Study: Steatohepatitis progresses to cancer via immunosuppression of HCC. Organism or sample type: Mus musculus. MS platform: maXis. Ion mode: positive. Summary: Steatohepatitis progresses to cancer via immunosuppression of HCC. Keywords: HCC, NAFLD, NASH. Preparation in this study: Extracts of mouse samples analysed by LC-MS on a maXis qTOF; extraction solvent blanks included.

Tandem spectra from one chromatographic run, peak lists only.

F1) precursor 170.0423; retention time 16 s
84.9590 [0.059]; 108.0791 [0.023]; 110.0700 [0.055]; 111.0114 [0.018]; 126.9485 [0.041];
129.0014 [0.018]; 142.0249 [0.022]; 143.9957 [0.047]; 146.0288 [0.020]; 147.0231 [0.024];
148.0268 [0.019]; 148.0562 [0.037]; 151.0482 [0.090]; 152.0289 [0.416]; 152.0703 [0.023];
152.1571 [0.015]; 153.0159 [0.021]; 153.0383 [0.031]; 153.0754 [0.029]; 160.0397 [0.019];
162.0057 [0.019]; 165.0269 [0.037]; 167.0231 [0.028]; 170.0395 [1.000]

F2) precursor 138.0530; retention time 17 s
95.0596 [0.050]; 98.9748 [0.025]; 102.0540 [0.021]; 108.8574 [0.021]; 121.0402 [0.175];
122.0451 [0.061]; 130.1003 [0.036]; 136.0642 [0.022]; 138.0527 [1.000]

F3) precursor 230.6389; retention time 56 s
81.0310 [0.342]; 84.0821 [0.646]; 86.0648 [0.367]; 86.0978 [0.684]; 95.0502 [0.354];
101.1072 [0.367]; 102.0589 [0.468]; 111.1206 [0.354]; 116.0928 [0.418]; 120.0673 [0.431];
122.0439 [0.443]; 124.0428 [0.291]; 132.1053 [0.481]; 138.0641 [0.367]; 140.0387 [0.316];
153.0165 [0.342]; 169.1315 [0.380]; 170.0880 [0.405]; 185.1679 [0.304]; 187.1449 [1.000];
188.0804 [0.342]; 201.0811 [0.354]; 201.1203 [0.734]; 206.1247 [0.329]; 212.0893 [0.393];
213.1071 [0.342]; 216.0870 [0.481]; 220.1178 [0.380]

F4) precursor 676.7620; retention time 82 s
125.0466 [0.094]; 138.0524 [0.083]; 144.0684 [0.089]; 147.1142 [0.103]; 167.0322 [0.228];
168.0692 [0.122]; 179.0338 [0.153]; 185.0500 [0.092]; 201.1280 [0.089]; 204.0852 [0.175];
214.0817 [0.086]; 215.0551 [0.131]; 215.1527 [0.119]; 217.1188 [0.358]; 256.0897 [0.178];
274.0914 [1.000]; 275.0981 [0.178]; 292.1021 [0.505]; 293.1088 [0.244]; 316.0735 [0.086];
335.0871 [0.103]; 342.1362 [0.086]; 364.0928 [0.103]; 405.2027 [0.164]; 446.2654 [0.097];
451.1897 [0.094]; 495.1816 [0.089]; 608.2850 [0.175]

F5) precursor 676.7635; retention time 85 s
84.0452 [0.086]; 85.0258 [0.116]; 121.0267 [0.080]; 125.9847 [0.107]; 138.0580 [0.098];
182.0453 [0.104]; 196.0608 [0.113]; 197.0455 [0.291]; 204.0849 [0.254]; 206.0972 [0.086];
214.0773 [0.202]; 217.0767 [0.104]; 217.1215 [0.150]; 233.0835 [0.098]; 250.0956 [0.092];
255.0411 [0.116]; 274.0479 [0.171]; 274.0948 [1.000]; 275.0936 [0.217]; 276.0968 [0.168];
291.0395 [0.107]; 292.1035 [0.431]; 293.1029 [0.092]; 396.0547 [0.098]; 495.1773 [0.104];
557.1001 [0.095]; 599.2683 [0.086]; 654.2365 [0.131]

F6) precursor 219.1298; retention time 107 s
86.0950 [0.490]; 91.9227 [0.059]; 110.0709 [0.286]; 115.0871 [0.037]; 120.0693 [0.040];
123.0292 [0.050]; 136.0665 [0.054]; 136.0847 [0.096]; 138.0615 [0.039]; 156.0764 [0.972];
157.0825 [0.042]; 157.1024 [0.064]; 157.1330 [1.000]; 158.1373 [0.118]; 162.1030 [0.039];
166.0599 [0.115]; 172.0952 [0.039]; 172.1342 [0.039]; 177.1017 [0.065]; 178.1019 [0.069];
182.0934 [0.037]; 185.1297 [0.229]; 186.0905 [0.042]; 196.1257 [0.039]; 199.1814 [0.038];
208.9560 [0.037]; 209.1079 [0.078]; 219.1294 [0.297]

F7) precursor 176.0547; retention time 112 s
87.0255 [0.340]; 99.0423 [0.306]; 103.0516 [0.096]; 106.0669 [0.112]; 113.0513 [0.100];
114.0627 [0.270]; 115.0197 [0.225]; 115.0541 [0.146]; 116.0714 [0.225]; 117.0577 [0.157];
118.0643 [0.142]; 121.0116 [0.200]; 130.0646 [0.280]; 131.0459 [0.108]; 132.0815 [1.000];
133.0820 [0.112]; 134.0584 [0.318]; 136.0583 [0.828]; 137.0419 [0.147]; 138.0573 [0.098];
147.0261 [0.127]; 147.0442 [0.095]; 147.0962 [0.129]; 148.0886 [0.106]; 153.0520 [0.631];
158.0612 [0.164]; 159.0613 [0.159]; 160.0426 [0.707]

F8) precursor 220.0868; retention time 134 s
87.0261 [0.332]; 106.0656 [0.521]; 114.0361 [0.124]; 115.0210 [0.339]; 132.0807 [0.078];
133.0337 [0.097]; 151.0877 [0.055]; 157.0759 [0.186]; 160.0428 [1.000]; 161.0444 [0.056];
164.0696 [0.076]; 175.0872 [0.210]; 177.1033 [0.557]; 178.1059 [0.082]; 180.0914 [0.084];
182.0692 [0.079]; 183.0776 [0.059]; 192.0674 [0.062]; 192.1139 [0.127]; 194.0830 [0.062];
197.0835 [0.102]; 201.0661 [0.060]; 203.0940 [0.161]; 205.0981 [0.278]; 209.0922 [0.266];
210.0940 [0.064]; 211.0807 [0.076]; 220.0859 [0.195]

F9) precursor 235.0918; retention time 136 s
86.0954 [0.270]; 87.0254 [0.259]; 106.0631 [0.141]; 107.0673 [0.070]; 110.0785 [0.070];
114.0371 [0.083]; 115.0204 [0.200]; 117.0571 [0.073]; 117.0765 [0.068]; 130.0667 [0.110];
142.0580 [0.079]; 147.1073 [0.101]; 151.0860 [0.105]; 156.0749 [0.246]; 159.0907 [0.090];
160.0437 [1.000]; 161.0431 [0.116]; 166.0599 [0.119]; 170.0600 [0.323]; 184.1172 [0.112];
195.1013 [0.116]; 207.1131 [0.745]; 209.0929 [0.202]; 209.1330 [0.070]; 211.1406 [0.079];
229.0915 [0.075]; 229.1230 [0.090]; 229.1580 [0.075]

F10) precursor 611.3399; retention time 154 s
130.0513 [0.060]; 143.1174 [0.083]; 169.0988 [0.067]; 181.0979 [0.076]; 199.1062 [0.045];
203.0990 [0.042]; 209.0941 [0.082]; 215.1409 [0.376]; 216.1448 [0.058]; 227.1042 [0.150];
252.1364 [0.191]; 274.0912 [0.043]; 280.1279 [0.044]; 298.1398 [0.169]; 300.1478 [0.042];
301.1151 [0.054]; 351.2041 [0.154]; 352.2026 [0.047]; 369.2127 [0.078]; 379.1969 [0.108];
397.2081 [0.270]; 398.2061 [0.064]; 568.2942 [0.045]; 605.2729 [0.073]; 608.2615 [0.058];
608.3149 [0.124]; 609.3051 [0.119]; 611.3406 [1.000]

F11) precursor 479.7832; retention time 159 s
86.0960 [0.178]; 110.0703 [0.055]; 120.0788 [0.087]; 128.0531 [0.051]; 136.0775 [0.073];
147.1123 [0.069]; 159.0753 [0.047]; 185.1652 [0.379]; 186.1675 [0.062]; 187.0701 [0.045];
187.1431 [0.041]; 213.1607 [0.603]; 214.1668 [0.080]; 215.1371 [0.124]; 217.1006 [0.045];
217.1202 [0.065]; 229.1122 [0.057]; 246.1838 [0.059]; 300.1566 [0.147]; 321.2054 [0.051];
328.1861 [0.112]; 333.2161 [0.046]; 430.2470 [0.068]; 447.2550 [0.083]; 477.2409 [0.088];
477.2704 [0.067]; 478.2596 [0.066]; 479.7830 [1.000]

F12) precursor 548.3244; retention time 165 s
86.0963 [0.260]; 120.0826 [0.035]; 169.0979 [0.042]; 183.1505 [0.058]; 199.1811 [0.307];
200.1845 [0.064]; 203.1042 [0.053]; 211.1431 [0.041]; 227.1756 [0.409]; 228.1816 [0.077];
231.0993 [0.061]; 244.1652 [0.164]; 302.1387 [0.039]; 313.1884 [0.044]; 325.1872 [0.092];
328.2232 [0.062]; 358.2108 [0.069]; 435.2422 [0.227]; 435.7411 [0.060]; 457.2683 [0.052];
528.3011 [0.059]; 539.3203 [0.355]; 539.8168 [0.141]; 545.2919 [0.083]; 546.2597 [0.085];
546.2964 [0.107]; 546.7850 [0.044]; 548.3249 [1.000]

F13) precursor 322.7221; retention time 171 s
84.0785 [0.127]; 86.0967 [1.000]; 110.0729 [0.132]; 129.1023 [0.232]; 136.0764 [0.127];
143.1184 [0.716]; 147.1133 [0.202]; 148.0804 [0.163]; 151.0848 [0.113]; 160.0414 [0.177];
163.1092 [0.169]; 171.1129 [0.182]; 187.0531 [0.107]; 187.1407 [0.115]; 188.0642 [0.234];
188.1082 [0.125]; 190.0372 [0.134]; 193.0997 [0.106]; 197.1278 [0.107]; 199.1875 [0.205];
204.1350 [0.119]; 227.1736 [0.123]; 259.0910 [0.169]; 261.1972 [0.125]; 277.1013 [0.211];
305.0966 [0.461]; 321.1383 [0.107]; 321.2058 [0.161]

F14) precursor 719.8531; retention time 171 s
120.0840 [0.140]; 136.0766 [0.091]; 140.0702 [0.095]; 155.0800 [0.089]; 160.0423 [0.728];
175.1159 [0.082]; 183.1142 [0.104]; 191.0808 [0.116]; 195.1143 [0.107]; 204.0863 [0.105];
211.1407 [0.081]; 227.1801 [0.089]; 244.0921 [0.087]; 285.1191 [0.111]; 350.1190 [0.457];
351.1207 [0.135]; 352.1335 [0.073]; 368.1635 [0.108]; 368.2161 [0.081]; 376.1872 [0.183];
543.7901 [0.086]; 544.2994 [0.083]; 548.3110 [0.081]; 628.3386 [0.339]; 629.3389 [0.164];
717.3773 [0.208]; 718.3522 [0.131]; 719.8547 [1.000]

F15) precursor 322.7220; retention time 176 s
75.0555 [0.040]; 84.0818 [0.039]; 86.0956 [0.543]; 106.0652 [0.041]; 116.0715 [0.040];
120.0798 [0.064]; 129.1003 [0.101]; 130.0866 [0.068]; 136.0782 [0.052]; 143.1181 [1.000];
144.1211 [0.054]; 147.1096 [0.064]; 160.0452 [0.214]; 163.1084 [0.040]; 171.1133 [0.379];
172.1143 [0.083]; 175.1428 [0.047]; 187.1098 [0.045]; 187.1444 [0.096]; 196.1483 [0.040];
199.1835 [0.041]; 215.1368 [0.076]; 260.1966 [0.118]; 283.0904 [0.050]; 296.1042 [0.090];
313.1918 [0.059]; 321.1999 [0.085]; 322.7234 [0.096]

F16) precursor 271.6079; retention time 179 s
104.0316 [0.103]; 106.0649 [0.678]; 110.0713 [0.095]; 114.0373 [0.190]; 116.0734 [0.293];
120.0817 [0.239]; 148.0733 [0.204]; 156.0185 [0.126]; 160.0447 [1.000]; 162.0383 [0.092];
164.0914 [0.112]; 171.1008 [0.095]; 176.0712 [0.106]; 177.0931 [0.089]; 190.0155 [0.092];
191.0837 [0.216]; 193.0990 [0.244]; 198.0651 [0.101]; 220.0938 [0.112]; 222.0935 [0.172];
227.1485 [0.129]; 235.1389 [0.095]; 248.0798 [0.101]; 250.1241 [0.207]; 264.1163 [0.095];
265.8786 [0.147]; 267.1388 [0.101]; 269.8039 [0.124]

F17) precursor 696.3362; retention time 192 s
120.0801 [0.116]; 141.1032 [0.151]; 160.0429 [0.088]; 169.0971 [0.123]; 170.0973 [0.071];
173.1355 [0.054]; 181.0972 [0.046]; 200.0575 [0.054]; 215.1373 [0.054]; 216.0958 [0.068];
217.1331 [0.107]; 219.1409 [0.047]; 229.1285 [0.056]; 316.1654 [0.095]; 345.1598 [0.056];
346.1754 [0.059]; 367.1011 [0.096]; 410.1674 [0.082]; 411.1747 [0.132]; 418.2061 [0.063];
461.2008 [0.050]; 625.2731 [0.057]; 625.3062 [0.056]; 693.3212 [0.052]; 693.3773 [0.084];
694.3718 [0.076]; 694.4060 [0.052]; 696.3381 [1.000]

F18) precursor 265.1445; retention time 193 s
95.0812 [0.118]; 108.0898 [0.098]; 110.0708 [0.185]; 120.0544 [0.098]; 120.0818 [0.111];
121.0691 [0.118]; 137.0600 [0.081]; 145.0627 [0.101]; 146.1246 [0.098]; 147.0520 [0.115];
148.0557 [0.125]; 159.0769 [0.101]; 163.0756 [0.138]; 164.0814 [0.229]; 166.0623 [0.081];
171.0956 [0.108]; 177.0907 [0.229]; 178.0976 [0.175]; 183.1100 [0.104]; 188.1174 [0.091];
190.0573 [0.091]; 195.0558 [0.077]; 219.1387 [1.000]; 220.1422 [0.151]; 247.1300 [0.151];
249.2011 [0.088]; 250.8042 [0.111]; 262.1466 [0.091]

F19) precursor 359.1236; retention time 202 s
86.0952 [0.292]; 87.0261 [0.136]; 106.0649 [0.366]; 110.0694 [0.078]; 114.0365 [0.188];
115.0220 [0.100]; 129.1025 [0.116]; 133.0312 [0.077]; 137.0600 [0.182]; 146.0596 [0.099];
160.0432 [1.000]; 161.0445 [0.082]; 163.0831 [0.076]; 173.0725 [0.099]; 174.0569 [0.165];
175.0867 [0.079]; 185.1643 [0.088]; 191.0864 [0.112]; 199.1837 [0.117]; 201.0677 [0.127];
214.0714 [0.072]; 227.1763 [0.186]; 259.0697 [0.103]; 307.1120 [0.078]; 324.1389 [0.355];
325.1461 [0.079]; 333.0905 [0.147]; 337.1277 [0.081]

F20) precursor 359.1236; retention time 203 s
86.0954 [0.074]; 87.0265 [0.078]; 106.0652 [0.208]; 114.0373 [0.082]; 115.0204 [0.085];
116.0691 [0.038]; 137.0599 [0.069]; 160.0431 [1.000]; 161.0430 [0.094]; 162.0379 [0.054];
174.0580 [0.112]; 175.0879 [0.062]; 189.0710 [0.037]; 191.0837 [0.080]; 199.1805 [0.047];
201.0671 [0.063]; 227.1746 [0.063]; 254.0866 [0.040]; 259.0700 [0.049]; 279.1143 [0.056];
307.1089 [0.049]; 324.1369 [0.322]; 325.1420 [0.053]; 333.0914 [0.235]; 334.0966 [0.055];
337.1270 [0.109]; 338.1267 [0.042]; 350.1196 [0.041]

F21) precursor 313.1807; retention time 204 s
86.0965 [0.369]; 110.0707 [0.200]; 114.0370 [0.253]; 118.0640 [0.160]; 119.0839 [0.235];
120.0817 [0.157]; 143.0862 [0.143]; 145.1025 [0.099]; 151.9817 [0.110]; 159.1258 [0.101];
160.0426 [0.747]; 168.1378 [0.113]; 182.1063 [0.117]; 185.1735 [0.103]; 195.1182 [0.113];
197.0806 [0.117]; 207.1214 [0.113]; 209.1310 [0.216]; 211.1123 [0.122]; 219.1170 [0.120];
232.1564 [0.157]; 234.1447 [0.221]; 249.1677 [0.458]; 252.1494 [0.143]; 270.2300 [0.099];
283.1668 [0.146]; 295.1752 [0.108]; 313.1807 [1.000]

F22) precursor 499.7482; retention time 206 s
86.0960 [0.140]; 88.0381 [0.044]; 129.1020 [0.046]; 130.0883 [0.049]; 136.0751 [0.349];
138.0900 [0.038]; 147.1133 [0.152]; 156.1023 [0.036]; 160.0416 [0.036]; 171.0771 [0.054];
183.1137 [0.059]; 189.0875 [0.050]; 201.1237 [1.000]; 202.1260 [0.091]; 217.0826 [0.137];
229.1192 [0.413]; 229.1545 [0.104]; 249.1582 [0.036]; 251.1047 [0.054]; 278.1547 [0.166];
279.0949 [0.035]; 330.1642 [0.054]; 380.1454 [0.135]; 385.6906 [0.041]; 391.2373 [0.040];
490.7434 [0.303]; 491.2452 [0.157]; 499.7482 [0.264]

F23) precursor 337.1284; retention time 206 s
87.0269 [0.112]; 106.0643 [0.202]; 114.0373 [0.106]; 115.0230 [0.104]; 120.0816 [0.071];
128.0534 [0.170]; 133.0318 [0.141]; 147.0947 [0.060]; 160.0433 [1.000]; 162.0242 [0.066];
163.0847 [0.062]; 164.0370 [0.065]; 173.0699 [0.096]; 174.0580 [0.105]; 175.0862 [0.108];
189.0720 [0.073]; 191.0821 [0.075]; 201.0638 [0.091]; 213.0647 [0.049]; 254.0901 [0.086];
259.0701 [0.083]; 305.0988 [0.051]; 307.1150 [0.063]; 316.1207 [0.067]; 324.1384 [0.229];
333.0895 [0.195]; 334.0930 [0.112]; 337.1282 [0.183]

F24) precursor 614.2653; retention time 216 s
126.0209 [0.098]; 136.0756 [0.084]; 148.0041 [0.321]; 185.0988 [0.085]; 199.1475 [0.117];
227.1443 [0.145]; 319.2399 [0.166]; 337.2529 [0.420]; 395.2584 [0.181]; 462.2666 [1.000];
463.2678 [0.365]; 480.2746 [0.263]; 484.2427 [0.227]; 498.2915 [0.368]; 499.2497 [0.118];
499.2955 [0.105]; 500.2132 [0.189]; 500.2923 [0.099]; 501.2100 [0.089]; 502.2612 [0.398];
516.3118 [0.090]; 518.2354 [0.108]; 520.2680 [0.648]; 521.2728 [0.163]; 533.3270 [0.134];
536.2337 [0.323]; 537.2526 [0.104]; 538.2811 [0.094]

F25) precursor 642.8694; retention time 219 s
86.0971 [0.112]; 126.0231 [0.160]; 136.0750 [0.150]; 187.1437 [0.092]; 195.0783 [0.096];
211.1438 [0.078]; 212.1032 [0.128]; 255.1444 [0.090]; 294.1905 [0.116]; 295.1419 [0.173];
312.1515 [0.077]; 312.1901 [0.106]; 314.1553 [0.078]; 333.0857 [0.093]; 337.2493 [0.124];
338.2605 [0.078]; 362.1753 [0.077]; 381.2105 [0.110]; 408.2326 [0.125]; 427.2293 [0.084];
462.2651 [0.212]; 463.2713 [0.078]; 464.2665 [0.086]; 520.2744 [0.097]; 536.2302 [0.076];
542.2513 [0.134]; 640.8445 [0.177]; 642.8681 [1.000]

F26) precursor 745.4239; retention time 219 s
86.0971 [0.156]; 126.0202 [0.156]; 185.1324 [0.111]; 186.0922 [0.191]; 187.1050 [0.151];
200.1408 [0.096]; 230.1348 [0.102]; 231.1139 [0.105]; 248.1400 [0.468]; 255.1544 [0.127];
271.1443 [0.114]; 276.1363 [0.183]; 319.2491 [0.089]; 337.2533 [0.191]; 343.1918 [0.089];
371.2209 [0.114]; 372.2017 [0.138]; 389.2199 [0.171]; 446.7339 [0.098]; 448.1984 [0.091];
462.2668 [0.568]; 463.2653 [0.102]; 480.2784 [0.399]; 498.2825 [0.089]; 499.2892 [0.096];
502.3016 [0.149]; 743.3690 [0.129]; 745.4246 [1.000]

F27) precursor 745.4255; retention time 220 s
115.0848 [0.108]; 136.0773 [0.122]; 159.1156 [0.185]; 183.1217 [0.157]; 187.1098 [0.204];
201.0697 [0.110]; 244.1342 [0.210]; 248.1377 [0.138]; 258.1256 [0.152]; 272.1771 [0.138];
276.1370 [0.373]; 277.1389 [0.146]; 284.1346 [0.171]; 311.1679 [0.260]; 324.1413 [0.116];
337.2501 [0.284]; 389.2207 [0.309]; 420.2200 [0.116]; 462.2639 [0.605]; 463.2686 [0.238];
474.2985 [0.119]; 480.2748 [0.246]; 498.2800 [0.168]; 499.2884 [0.160]; 521.2822 [0.135];
742.4077 [0.265]; 743.4049 [0.124]; 745.4318 [1.000]

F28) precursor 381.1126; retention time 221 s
86.0957 [0.171]; 120.0806 [0.238]; 136.0752 [0.094]; 147.1164 [0.066]; 148.0736 [0.044];
162.0202 [0.046]; 169.0877 [0.049]; 173.1326 [0.052]; 177.0587 [0.044]; 194.1793 [0.045];
211.1216 [0.077]; 212.1288 [0.078]; 225.1015 [0.096]; 239.0746 [0.061]; 271.1428 [0.102];
285.1351 [0.082]; 299.1378 [1.000]; 299.2000 [0.054]; 300.1416 [0.155]; 301.1492 [0.049];
315.1583 [0.061]; 324.1286 [0.052]; 329.1881 [0.088]; 338.1795 [0.048]; 364.1910 [0.072];
366.8856 [0.046]; 378.7033 [0.054]; 379.0964 [0.113]

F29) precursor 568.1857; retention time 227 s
86.0983 [0.380]; 106.0666 [0.113]; 132.1010 [0.142]; 136.0746 [0.145]; 145.0779 [0.194];
160.0438 [0.115]; 174.0600 [0.206]; 187.1052 [0.120]; 191.0839 [0.251]; 201.0668 [1.000];
202.0688 [0.181]; 229.1526 [0.115]; 257.0812 [0.256]; 306.1224 [0.439]; 307.1207 [0.145];
324.1367 [0.156]; 333.0959 [0.131]; 334.1205 [0.663]; 462.2654 [0.145]; 463.2681 [0.129];
524.1930 [0.629]; 525.2040 [0.165]; 536.2397 [0.125]; 558.7954 [0.127]; 564.8073 [0.113];
565.2495 [0.122]; 566.2309 [0.134]; 568.1794 [0.206]

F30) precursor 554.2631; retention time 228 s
86.0965 [0.166]; 120.0790 [0.149]; 126.0248 [0.170]; 185.1304 [0.172]; 195.0652 [0.311];
197.0798 [0.192]; 199.1462 [0.172]; 209.1339 [0.571]; 211.1453 [0.364]; 217.1346 [0.172];
227.1414 [0.174]; 227.1797 [0.190]; 333.2243 [0.366]; 337.2450 [0.174]; 351.2292 [0.295];
462.2640 [1.000]; 463.2714 [0.368]; 476.2529 [0.464]; 477.2392 [0.164]; 480.2753 [0.440];
494.2626 [0.546]; 495.2653 [0.225]; 498.2876 [0.515]; 512.2702 [0.468]; 513.2663 [0.149];
551.2216 [0.213]; 552.2320 [0.174]; 552.3019 [0.151]

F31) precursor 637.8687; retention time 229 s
86.0956 [0.231]; 120.0805 [0.146]; 136.0776 [0.218]; 171.1459 [0.146]; 199.1809 [0.270];
219.1366 [0.146]; 227.1750 [0.493]; 228.1809 [0.224]; 229.1409 [0.110]; 304.1342 [0.125];
324.1420 [0.260]; 326.2447 [0.361]; 425.3125 [0.120]; 462.2734 [0.374]; 463.2727 [0.139];
480.2765 [0.305]; 500.2123 [0.171]; 501.2182 [0.171]; 524.7930 [0.125]; 525.2839 [0.139];
536.2338 [1.000]; 537.2370 [0.936]; 538.2327 [0.387]; 540.2186 [0.188]; 542.2557 [0.150];
578.8223 [0.142]; 635.3283 [0.157]; 637.8714 [0.960]

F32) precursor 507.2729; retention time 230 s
86.0973 [0.054]; 121.1006 [0.048]; 126.0212 [0.139]; 137.0949 [0.033]; 144.1012 [0.055];
145.1098 [0.033]; 173.1359 [0.035]; 175.1153 [0.036]; 185.1640 [0.036]; 201.1301 [0.064];
203.1461 [0.065]; 209.1331 [0.114]; 212.0907 [0.031]; 221.1512 [0.095]; 227.1476 [0.056];
229.1506 [0.050]; 331.1927 [0.065]; 333.2200 [0.091]; 381.2811 [0.044]; 382.2581 [0.219];
383.2698 [0.054]; 458.2411 [0.036]; 463.2649 [0.034]; 476.2414 [0.045]; 480.2823 [0.031];
504.9523 [0.034]; 505.2506 [0.032]; 507.2747 [1.000]

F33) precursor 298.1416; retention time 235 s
99.0823 [0.195]; 119.0174 [0.256]; 120.0823 [0.218]; 160.0550 [0.195]; 163.1470 [0.188];
163.9647 [0.752]; 171.1114 [0.195]; 181.9516 [0.195]; 199.9907 [1.000]; 211.1490 [0.211];
214.1270 [0.218]; 217.9996 [0.271]; 222.1380 [0.271]; 223.0515 [0.195]; 233.0318 [0.180];
240.0873 [0.195]; 247.1584 [0.180]; 253.1958 [0.241]; 277.8534 [0.256]; 278.1287 [0.233];
278.2191 [0.218]; 279.1297 [0.226]; 281.2027 [0.203]; 285.1187 [0.203]; 287.1296 [0.955];
296.1436 [0.451]; 296.1589 [0.406]; 296.3368 [0.346]

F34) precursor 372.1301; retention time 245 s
85.0307 [0.194]; 86.0967 [0.123]; 87.0251 [0.138]; 106.0649 [0.101]; 114.0388 [0.269];
120.0817 [0.127]; 128.0560 [0.114]; 132.0776 [0.118]; 146.0566 [0.120]; 147.1162 [0.103];
157.0762 [0.125]; 157.0997 [0.133]; 160.0433 [1.000]; 185.1715 [0.118]; 187.0910 [0.118];
189.1061 [0.110]; 193.0990 [0.112]; 201.0672 [0.105]; 203.1421 [0.103]; 213.0701 [0.131];
213.1261 [0.159]; 217.0984 [0.131]; 259.0711 [0.112]; 279.1108 [0.103]; 324.1365 [0.185];
333.0869 [0.282]; 350.1318 [0.112]; 351.1354 [0.170]

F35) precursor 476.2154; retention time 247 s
86.0971 [0.157]; 110.0687 [0.063]; 122.0266 [0.209]; 126.0225 [0.124]; 129.0721 [0.084];
130.0477 [0.118]; 139.1117 [0.056]; 160.0444 [0.073]; 161.0955 [0.060]; 163.1056 [0.059];
164.0376 [0.643]; 165.0392 [0.051]; 193.1044 [0.106]; 211.1092 [0.078]; 213.1239 [1.000];
214.1277 [0.095]; 221.1285 [0.053]; 223.1493 [0.076]; 249.1640 [0.235]; 267.1736 [0.308];
268.1804 [0.068]; 295.1651 [0.074]; 301.0679 [0.110]; 313.1831 [0.231]; 361.1699 [0.055];
462.2687 [0.091]; 474.3559 [0.055]; 476.2216 [0.140]

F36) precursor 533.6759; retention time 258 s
106.0644 [0.234]; 114.0369 [0.122]; 126.0218 [0.089]; 128.0532 [0.064]; 150.0602 [0.056];
160.0430 [1.000]; 161.0434 [0.054]; 162.0374 [0.051]; 163.0820 [0.049]; 173.0709 [0.050];
174.0564 [0.119]; 191.0852 [0.094]; 201.0672 [0.135]; 204.0874 [0.064]; 213.0670 [0.043];
222.0933 [0.043]; 259.0717 [0.083]; 307.1081 [0.067]; 324.1351 [0.207]; 333.0901 [0.336];
334.0916 [0.038]; 381.1514 [0.060]; 408.2703 [0.087]; 409.2771 [0.048]; 432.1661 [0.058];
511.6839 [0.187]; 512.1842 [0.134]; 514.2038 [0.055]

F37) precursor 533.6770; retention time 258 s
87.0264 [0.032]; 106.0654 [0.122]; 114.0372 [0.084]; 150.0578 [0.044]; 160.0424 [1.000];
161.0439 [0.065]; 162.0391 [0.059]; 174.0578 [0.062]; 175.0895 [0.036]; 191.0827 [0.081];
201.0642 [0.074]; 204.0856 [0.063]; 259.0711 [0.054]; 324.1364 [0.144]; 325.1375 [0.031];
333.0894 [0.246]; 334.0965 [0.036]; 381.1558 [0.077]; 408.2730 [0.047]; 432.1661 [0.145];
432.6733 [0.047]; 483.1674 [0.039]; 511.6819 [0.307]; 512.1786 [0.143]; 512.6803 [0.056];
513.1857 [0.035]; 514.2047 [0.058]

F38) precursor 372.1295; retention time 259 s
86.0960 [0.274]; 87.0247 [0.194]; 114.0368 [0.148]; 118.0690 [0.245]; 132.1023 [0.211];
149.0998 [0.156]; 151.1124 [0.207]; 157.0524 [0.156]; 159.0821 [0.148]; 160.0423 [1.000];
171.1204 [0.236]; 177.1053 [0.160]; 179.1073 [0.194]; 181.1210 [0.148]; 185.1684 [0.287];
189.1032 [0.181]; 199.1164 [0.186]; 201.0631 [0.156]; 203.1839 [0.148]; 209.1326 [0.211];
211.1329 [0.211]; 212.1353 [0.177]; 217.0979 [0.274]; 247.1516 [0.160]; 333.0901 [0.375];
336.1276 [0.148]; 350.1303 [0.228]; 353.2426 [0.165]

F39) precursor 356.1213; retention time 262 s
83.0498 [0.040]; 84.0459 [0.053]; 106.0664 [0.191]; 114.0373 [0.207]; 115.0221 [0.069];
115.0411 [0.044]; 120.0818 [0.043]; 130.0638 [0.050]; 133.1036 [0.048]; 134.0709 [0.039];
145.1025 [0.057]; 160.0420 [1.000]; 161.0452 [0.109]; 173.0692 [0.048]; 175.0861 [0.064];
179.1099 [0.048]; 185.0732 [0.039]; 187.0561 [0.044]; 201.0676 [0.053]; 259.0825 [0.043];
263.1316 [0.039]; 319.2223 [0.053]; 323.0886 [0.060]; 324.1380 [0.108]; 333.0878 [0.185];
336.1435 [0.039]; 337.2644 [0.039]; 354.2091 [0.062]

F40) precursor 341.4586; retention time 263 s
106.0655 [0.378]; 114.0377 [0.253]; 134.0636 [0.044]; 145.0770 [0.054]; 146.0603 [0.057];
147.0890 [0.083]; 160.0159 [0.049]; 160.0429 [1.000]; 161.0477 [0.065]; 162.0396 [0.049];
163.0790 [0.046]; 173.0737 [0.064]; 174.0563 [0.150]; 175.0847 [0.044]; 191.0874 [0.110];
192.0832 [0.048]; 201.0679 [0.063]; 213.0659 [0.088]; 250.1296 [0.054]; 253.1059 [0.045];
259.0698 [0.077]; 261.1031 [0.065]; 287.0895 [0.053]; 324.1407 [0.107]; 326.1386 [0.056];
330.1515 [0.047]; 333.0962 [0.111]; 334.0935 [0.057]

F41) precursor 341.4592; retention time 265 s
75.0257 [0.056]; 84.0802 [0.071]; 87.0276 [0.069]; 96.0802 [0.073]; 106.0648 [0.137];
107.0676 [0.091]; 114.0384 [0.351]; 115.0385 [0.056]; 121.0984 [0.064]; 128.0545 [0.131];
131.0755 [0.058]; 138.0801 [0.060]; 142.0376 [0.092]; 143.0844 [0.056]; 157.0810 [0.060];
160.0416 [1.000]; 161.0401 [0.112]; 162.0404 [0.067]; 163.1056 [0.060]; 174.0586 [0.114];
175.0565 [0.075]; 181.1009 [0.091]; 191.0886 [0.064]; 201.0664 [0.125]; 205.1249 [0.056];
232.1397 [0.062]; 259.0656 [0.089]; 333.0902 [0.104]

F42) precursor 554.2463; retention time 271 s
86.0988 [0.109]; 118.0433 [0.039]; 119.0844 [0.046]; 120.0802 [0.081]; 123.0752 [0.051];
126.0217 [0.092]; 136.1201 [0.046]; 148.0004 [0.061]; 160.0454 [0.068]; 187.1087 [0.044];
189.0871 [0.047]; 263.1444 [0.040]; 337.2523 [0.049]; 432.2739 [0.041]; 462.2703 [0.063];
464.2528 [0.044]; 498.2091 [0.068]; 498.2965 [0.073]; 500.2197 [0.150]; 518.2305 [0.137];
519.2277 [0.041]; 532.7798 [0.042]; 534.2997 [0.046]; 536.2314 [0.194]; 537.2341 [0.056];
551.2427 [0.106]; 552.2283 [0.080]; 554.2463 [1.000]

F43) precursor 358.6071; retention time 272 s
98.0612 [0.040]; 105.0332 [0.194]; 106.0642 [0.173]; 114.0379 [0.248]; 115.0247 [0.046];
116.0701 [0.036]; 133.0312 [0.033]; 159.1199 [0.036]; 160.0431 [1.000]; 162.0352 [0.050];
174.0595 [0.050]; 175.0604 [0.043]; 175.0904 [0.037]; 179.1051 [0.070]; 191.0820 [0.076];
201.0658 [0.033]; 209.0930 [0.089]; 261.1128 [0.042]; 266.2506 [0.041]; 295.1050 [0.039];
303.0787 [0.048]; 307.1127 [0.045]; 320.1926 [0.033]; 321.0894 [0.063]; 324.1353 [0.276];
325.1432 [0.092]; 333.0984 [0.108]; 334.0952 [0.043]

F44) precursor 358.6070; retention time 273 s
105.0333 [0.124]; 106.0652 [0.203]; 114.0370 [0.106]; 115.0214 [0.031]; 115.0430 [0.038];
126.0543 [0.032]; 128.0517 [0.050]; 160.0435 [1.000]; 161.0455 [0.112]; 162.0361 [0.098];
173.0789 [0.039]; 174.0572 [0.092]; 191.0839 [0.047]; 201.0695 [0.042]; 295.1116 [0.073];
307.1089 [0.082]; 322.0905 [0.039]; 324.1370 [0.170]; 325.1320 [0.054]; 333.0912 [0.087];
339.2954 [0.040]; 349.0875 [0.061]

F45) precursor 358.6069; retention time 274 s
85.0274 [0.045]; 86.0963 [0.032]; 105.0330 [0.109]; 106.0652 [0.089]; 114.0351 [0.077];
128.0510 [0.036]; 142.0368 [0.042]; 160.0429 [1.000]; 161.0427 [0.049]; 162.0391 [0.049];
174.0568 [0.154]; 191.0862 [0.077]; 209.0979 [0.036]; 210.0949 [0.033]; 239.1560 [0.031];
259.1660 [0.033]; 279.1214 [0.054]; 289.0967 [0.031]; 295.1052 [0.043]; 307.1105 [0.063];
322.1209 [0.031]; 324.1332 [0.132]; 332.0857 [0.031]; 333.0915 [0.070]; 334.0849 [0.042];
339.2234 [0.031]; 349.0868 [0.077]

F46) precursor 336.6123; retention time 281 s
105.0328 [0.315]; 107.0835 [0.152]; 114.0363 [0.117]; 116.0679 [0.115]; 128.0526 [0.195];
131.0813 [0.140]; 145.0986 [0.115]; 147.1174 [0.179]; 160.0431 [1.000]; 161.0415 [0.131];
174.0611 [0.244]; 189.0641 [0.124]; 191.0727 [0.124]; 193.1330 [0.108]; 197.1300 [0.140];
199.1492 [0.168]; 255.2062 [0.097]; 271.2034 [0.248]; 281.2286 [0.154]; 295.1013 [0.113];
299.2397 [0.658]; 300.2437 [0.126]; 307.1098 [0.193]; 317.1772 [0.092]; 317.2448 [0.347];
319.1914 [0.097]; 321.1852 [0.097]; 324.1391 [0.388]

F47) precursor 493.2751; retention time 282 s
86.0956 [0.134]; 110.0733 [0.162]; 130.0475 [0.147]; 141.0188 [0.149]; 147.0763 [0.134];
160.0409 [0.258]; 173.1316 [0.180]; 185.1288 [0.160]; 208.0677 [0.160]; 210.0729 [0.154];
213.1258 [0.228]; 253.1583 [0.190]; 271.2071 [0.192]; 277.2275 [0.139]; 281.2249 [0.408];
299.1690 [0.615]; 299.2354 [1.000]; 300.2445 [0.182]; 301.2470 [0.139]; 317.2496 [0.853];
318.2521 [0.180]; 321.1250 [0.162]; 335.2534 [0.511]; 351.2169 [0.165]; 375.1389 [0.203];
476.2432 [0.157]; 491.2418 [0.327]; 493.2783 [0.311]

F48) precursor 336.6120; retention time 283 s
105.0353 [0.288]; 106.0639 [0.175]; 107.0887 [0.130]; 111.0782 [0.182]; 114.0369 [0.196];
119.0872 [0.104]; 128.0503 [0.180]; 160.0147 [0.121]; 160.0422 [1.000]; 161.0463 [0.158];
174.0605 [0.305]; 175.1137 [0.149]; 175.1472 [0.106]; 191.0824 [0.168]; 199.1526 [0.227];
241.1563 [0.109]; 245.1919 [0.109]; 279.1176 [0.104]; 281.2248 [0.248]; 289.2148 [0.168];
293.1308 [0.250]; 299.2403 [0.724]; 300.2409 [0.225]; 303.0779 [0.130]; 317.2147 [0.130];
317.2503 [0.423]; 324.1365 [0.702]; 325.1329 [0.106]

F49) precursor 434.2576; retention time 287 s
113.0972 [0.160]; 125.0678 [0.154]; 126.0232 [0.374]; 131.0865 [0.255]; 135.1176 [0.178];
155.1037 [0.163]; 164.0370 [0.211]; 193.1239 [0.157]; 211.1408 [0.282]; 213.1578 [0.151];
248.1461 [0.145]; 277.2160 [0.653]; 281.2392 [0.142]; 289.1584 [0.154]; 293.2126 [0.460];
295.2253 [1.000]; 296.2304 [0.205]; 316.1608 [0.145]; 347.2051 [0.163]; 350.2127 [0.196];
355.2549 [0.193]; 397.3442 [0.140]; 399.3181 [0.151]; 416.2534 [0.338]; 431.2427 [0.145];
432.2465 [0.528]; 432.3310 [0.151]; 434.2637 [0.614]

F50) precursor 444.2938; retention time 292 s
110.0524 [0.179]; 129.1035 [0.179]; 135.1210 [0.192]; 137.0601 [0.308]; 143.0879 [0.161];
145.1311 [0.165]; 159.0785 [0.147]; 171.1213 [0.147]; 173.0972 [0.156]; 173.1323 [0.179];
189.1105 [0.196]; 210.0417 [0.147]; 239.1782 [0.330]; 256.1019 [0.183]; 263.1631 [0.188];
263.2037 [0.170]; 267.1572 [0.165]; 269.1144 [0.170]; 283.1698 [0.152]; 289.0962 [0.174];
331.1509 [0.205]; 398.2364 [0.375]; 411.2849 [0.161]; 420.1781 [0.152]; 427.2134 [0.165];
428.1924 [0.174]; 442.2581 [0.263]; 444.2914 [1.000]

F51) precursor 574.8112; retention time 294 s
86.0929 [0.450]; 111.0796 [0.322]; 120.0784 [0.793]; 129.1062 [0.400]; 132.1018 [1.000];
133.1050 [0.300]; 141.1100 [0.371]; 159.1001 [0.357]; 160.0426 [0.457]; 174.1321 [0.314];
213.1260 [0.721]; 217.1591 [0.622]; 235.1125 [0.307]; 235.1729 [0.793]; 261.1010 [0.307];
324.1359 [0.329]; 359.2169 [0.322]; 360.1888 [0.336]; 382.1537 [0.557]; 497.2200 [0.393];
521.2991 [0.443]; 537.2398 [0.322]; 555.3067 [0.314]; 572.0024 [0.464]; 572.2428 [0.514];
572.2793 [0.421]; 573.2706 [0.514]; 574.8130 [0.507]
